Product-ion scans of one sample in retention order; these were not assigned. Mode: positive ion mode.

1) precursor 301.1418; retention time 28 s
strong (>30%): 301.142
medium (5-30%): 106.066
weak (<5%): 53.061 91.928 91.933 102.092 150.125 153.046 269.288

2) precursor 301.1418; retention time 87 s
strong (>30%): 301.142
medium (5-30%): 106.066
weak (<5%): 55.892 65.036 87.961 91.930 102.092

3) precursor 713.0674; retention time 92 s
strong (>30%): 177.044 179.041 283.049 285.047 287.044 338.050 340.049 669.004
medium (5-30%): 71.038 88.065 91.931 181.038 324.000 354.928 393.051 446.058 595.011 688.334

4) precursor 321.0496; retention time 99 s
strong (>30%): 83.050 195.042 321.050
medium (5-30%): 59.061 71.050 97.006 113.000 127.016 165.031 183.042 201.052
weak (<5%): 55.055 82.990 119.071 196.046 229.003 261.029 279.040

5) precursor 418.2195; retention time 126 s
strong (>30%): 119.086 120.089
medium (5-30%): 121.093
weak (<5%): 59.061 69.034 91.055 92.058 105.071 107.086 108.089 117.070 133.065 135.081 136.084 137.087

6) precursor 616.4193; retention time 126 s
strong (>30%): 202.217
medium (5-30%): 59.061 202.123 203.037 203.220
weak (<5%): 88.113 91.929 91.935 112.933 115.872 117.094 184.206 498.374

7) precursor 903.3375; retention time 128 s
strong (>30%): 143.002 489.134
medium (5-30%): 91.934 98.976 124.991 161.012 185.012 251.060 277.076 453.161 471.168 490.138
weak (<5%): 91.928 116.986 259.064 437.192 438.200 681.125

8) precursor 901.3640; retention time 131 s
strong (>30%): 487.163
medium (5-30%): 437.194 488.167
weak (<5%): 438.199

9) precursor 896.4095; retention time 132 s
strong (>30%): 331.131 433.155 465.181
medium (5-30%): 83.050 117.010 119.086 135.081 175.016 181.026 377.092 387.193 409.117 415.212 466.183
weak (<5%): 165.032 227.048 275.070 369.185

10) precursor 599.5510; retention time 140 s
strong (>30%): 282.260 599.554
medium (5-30%): 91.932 114.072 281.263 283.264 300.290 326.287
weak (<5%): 57.071 59.061 68.964 70.066 71.086 73.029 88.113 102.129 406.908 456.707

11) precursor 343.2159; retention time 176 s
strong (>30%): 59.061 301.141
medium (5-30%): 105.034 163.075 302.145
weak (<5%): 86.910 186.971 246.769 260.960 266.900 299.257 303.149 328.668

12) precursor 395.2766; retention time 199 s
strong (>30%): 59.061 395.277

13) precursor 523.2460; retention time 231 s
strong (>30%): 184.074 523.246
medium (5-30%): 86.097 125.000 185.077
weak (<5%): 60.082 104.108

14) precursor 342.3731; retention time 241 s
strong (>30%): 301.142 342.373
medium (5-30%): 105.034 163.076 302.146
weak (<5%): 71.087 74.070 126.123 174.185 175.122 230.247 292.980

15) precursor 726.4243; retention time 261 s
strong (>30%): 59.061 88.113
medium (5-30%): 726.428
weak (<5%): 89.116 91.931

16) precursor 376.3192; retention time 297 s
strong (>30%): 376.319
medium (5-30%): 91.928 91.934
weak (<5%): 92.024 114.036 130.163 200.177 269.082

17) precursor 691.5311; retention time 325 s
strong (>30%): 691.532
medium (5-30%): 59.061 91.929 104.108 108.891 184.073 277.120 277.769 301.142 385.668 413.268 484.913
weak (<5%): 68.893

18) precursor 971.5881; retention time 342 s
strong (>30%): 971.587
medium (5-30%): 91.931 184.074
weak (<5%): 329.982 693.397 779.432

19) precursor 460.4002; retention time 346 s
strong (>30%): 59.061 311.295 460.399
medium (5-30%): 91.933 140.991 156.011 158.008 164.008 176.128 180.026 403.215
weak (<5%): 61.007 74.098 81.869 197.039

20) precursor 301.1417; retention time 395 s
strong (>30%): 301.142
medium (5-30%): 91.931 106.066
weak (<5%): 102.092 188.958

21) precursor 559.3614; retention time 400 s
strong (>30%): 91.932 559.361
medium (5-30%): 59.032 59.061 80.915 80.949 85.930 191.163 420.010 480.746

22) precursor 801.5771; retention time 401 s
strong (>30%): 341.236 359.247 443.268
medium (5-30%): 323.225 342.241 397.263 415.273 444.273
weak (<5%): 59.061 91.934 131.002 149.012 175.045 324.229 360.249 364.253 663.525 755.571

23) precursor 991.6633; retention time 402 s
strong (>30%): 91.932 184.074
medium (5-30%): 86.097 125.000
weak (<5%): 117.149 177.180 317.264 322.077 494.356

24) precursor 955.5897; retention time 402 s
strong (>30%): 184.074 955.591
medium (5-30%): 86.097 125.000 219.175 301.179 369.204 677.407
weak (<5%): 91.934 180.856 185.078 213.132 259.170 357.208 376.221 427.243 443.241 936.140

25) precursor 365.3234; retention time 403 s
strong (>30%): 365.324
medium (5-30%): 88.113 91.930 99.063
weak (<5%): 81.053 86.872 250.865

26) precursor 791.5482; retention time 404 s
strong (>30%): 184.074 341.237 359.247
medium (5-30%): 323.225 342.240 397.262 415.274 433.239 663.522 681.532 755.572
weak (<5%): 86.097 125.000 324.229 360.251 364.251 756.570 791.544

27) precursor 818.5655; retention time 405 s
strong (>30%): 341.237 359.247 460.258
medium (5-30%): 91.934 184.073 323.225 324.229 342.241 397.263 461.263
weak (<5%): 91.927 131.002 193.998 341.205 360.250 415.277 458.293 478.267

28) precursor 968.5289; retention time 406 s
strong (>30%): 184.074
medium (5-30%): 86.097 125.000 968.535
weak (<5%): 71.074 91.933 104.107 185.078 362.363

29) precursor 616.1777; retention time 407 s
strong (>30%): 557.166 616.177
medium (5-30%): 91.930 278.054 498.150 548.390
weak (<5%): 65.005 91.935 145.099 174.062 192.110 498.582 513.841

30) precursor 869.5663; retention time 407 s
strong (>30%): 341.237 359.247 511.258
medium (5-30%): 91.928 91.935 184.074 323.225 342.242 397.265 415.274
weak (<5%): 86.097 88.924 125.001 170.987 207.058 243.843 512.264 524.648

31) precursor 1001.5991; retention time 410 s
strong (>30%): 643.293
medium (5-30%): 184.074 644.295
weak (<5%): 86.097 91.930 259.170 381.297

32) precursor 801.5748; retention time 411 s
strong (>30%): 341.237 359.247 443.268
medium (5-30%): 323.225 342.240 397.263 415.274 444.272 663.525 755.569
weak (<5%): 131.002 149.012 175.045 324.230 360.250 364.253 442.312 681.534

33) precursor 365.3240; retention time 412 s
strong (>30%): 365.324
medium (5-30%): 88.113 99.064
weak (<5%): 63.042 81.053 91.932 253.712 303.846

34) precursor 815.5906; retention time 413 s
strong (>30%): 341.237 359.248 457.284
medium (5-30%): 184.074 323.225 342.241 397.263 415.274 458.287 681.533
weak (<5%): 56.966 91.933 98.976 341.298 360.249 364.256 663.523 755.573

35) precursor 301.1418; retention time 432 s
strong (>30%): 301.142
medium (5-30%): 91.931 106.066
weak (<5%): 102.092 111.927 119.985 131.891 142.011 164.921

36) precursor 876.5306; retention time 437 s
strong (>30%): 184.074
medium (5-30%): 86.097 125.000 431.986 679.493 876.530
weak (<5%): 91.933 104.108 166.999 779.206

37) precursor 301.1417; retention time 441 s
strong (>30%): 301.141
medium (5-30%): 91.933 106.066
weak (<5%): 59.061 102.092

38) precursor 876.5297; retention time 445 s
strong (>30%): 184.073
medium (5-30%): 86.097 125.000 876.534
weak (<5%): 79.924 91.930 119.065 128.958 210.045 244.204 821.540

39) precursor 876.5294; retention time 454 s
strong (>30%): 184.074
medium (5-30%): 86.097 125.000 876.524
weak (<5%): 91.931 434.330

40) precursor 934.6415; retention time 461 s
strong (>30%): 83.050 107.050 163.112 184.073 219.175 259.170 415.176 471.239 527.302 693.363 749.426
medium (5-30%): 149.060 260.173 416.180 528.305 619.289 637.305 731.413

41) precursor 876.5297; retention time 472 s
strong (>30%): 184.074
medium (5-30%): 86.097 125.000 876.527
weak (<5%): 104.107 185.077

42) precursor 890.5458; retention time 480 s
strong (>30%): 184.074
medium (5-30%): 86.098 91.932 524.087 890.537
weak (<5%): 123.941 125.001 142.102 218.130 512.530 606.836

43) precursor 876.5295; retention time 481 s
strong (>30%): 184.074
medium (5-30%): 86.097 125.000 876.530
weak (<5%): 104.107 185.078

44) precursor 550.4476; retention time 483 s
strong (>30%): 256.264 550.446
medium (5-30%): 59.061 91.931 108.115 176.938 249.119 353.082 401.947 419.148

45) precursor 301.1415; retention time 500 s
strong (>30%): 301.142
medium (5-30%): 91.933 106.066
weak (<5%): 59.061

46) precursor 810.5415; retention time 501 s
strong (>30%): 184.074
medium (5-30%): 86.097 91.932 125.000 810.539
weak (<5%): 146.988 185.077 449.245 607.107 652.973

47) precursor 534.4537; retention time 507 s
strong (>30%): 88.113
medium (5-30%): 534.456
weak (<5%): 59.061 65.940 74.914 102.128 211.052 238.885 445.854

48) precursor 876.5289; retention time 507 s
strong (>30%): 184.074
medium (5-30%): 86.097 91.931 125.000 876.524
weak (<5%): 71.074 172.058 456.902 761.146

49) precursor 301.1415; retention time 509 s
strong (>30%): 301.142
medium (5-30%): 106.066
weak (<5%): 71.962 80.948 91.930 93.894 93.930 102.092 164.921 288.129

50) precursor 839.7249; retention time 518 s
strong (>30%): 59.061
medium (5-30%): 91.929 91.935 184.073
weak (<5%): 224.013 648.165 689.162

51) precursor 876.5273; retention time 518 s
strong (>30%): 184.074
medium (5-30%): 86.097 125.000 876.531
weak (<5%): 63.979 64.051 77.916 81.973 91.930 253.021 321.754 422.830 492.234

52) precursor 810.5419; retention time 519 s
strong (>30%): 184.074
medium (5-30%): 86.097 91.928 91.934 125.000 810.540
weak (<5%): 60.082 76.996 233.069 251.986 264.282

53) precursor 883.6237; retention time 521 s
strong (>30%): 184.074 413.267 493.350
medium (5-30%): 86.097 91.932 125.000 349.234
weak (<5%): 127.112 167.986 185.077 195.946 271.747 301.140 327.254 414.269 444.515

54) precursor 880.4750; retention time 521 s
strong (>30%): 184.074
medium (5-30%): 86.097 91.933 125.000 493.350 880.482
weak (<5%): 73.900 91.928 93.022 185.077 229.114 425.889 559.702

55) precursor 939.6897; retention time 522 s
strong (>30%): 91.929 184.073 469.329 493.351
medium (5-30%): 86.097 125.000 140.935 150.001 327.256 405.816 470.333 494.356 814.675

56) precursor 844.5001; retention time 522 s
strong (>30%): 184.074
medium (5-30%): 86.097 91.931 125.000 285.304 341.414 462.960 498.390 775.575 844.494
weak (<5%): 60.082 225.001

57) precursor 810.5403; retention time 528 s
strong (>30%): 184.074
medium (5-30%): 86.097 91.929 125.000 810.536
weak (<5%): 60.082 91.935 110.990 154.145 161.869 185.078 196.767

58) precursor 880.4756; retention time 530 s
strong (>30%): 184.074
medium (5-30%): 86.097 91.933 125.000 880.480
weak (<5%): 760.608 839.626

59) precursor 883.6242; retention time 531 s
strong (>30%): 184.074
medium (5-30%): 86.097 91.932 125.000 185.078 413.265 493.350
weak (<5%): 66.055 154.146 202.095 517.944

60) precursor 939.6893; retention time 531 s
strong (>30%): 184.074 469.331 493.351
medium (5-30%): 86.097 91.932 125.000 470.335 758.328
weak (<5%): 84.052

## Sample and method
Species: Homo sapiens
Instrument: Q-Exactive
Preparation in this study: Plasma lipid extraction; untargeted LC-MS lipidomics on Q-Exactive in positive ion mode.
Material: plasma
Clinical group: early-stage lung cancer
Method: positive mode LC-MS, Q-Exactive
Study: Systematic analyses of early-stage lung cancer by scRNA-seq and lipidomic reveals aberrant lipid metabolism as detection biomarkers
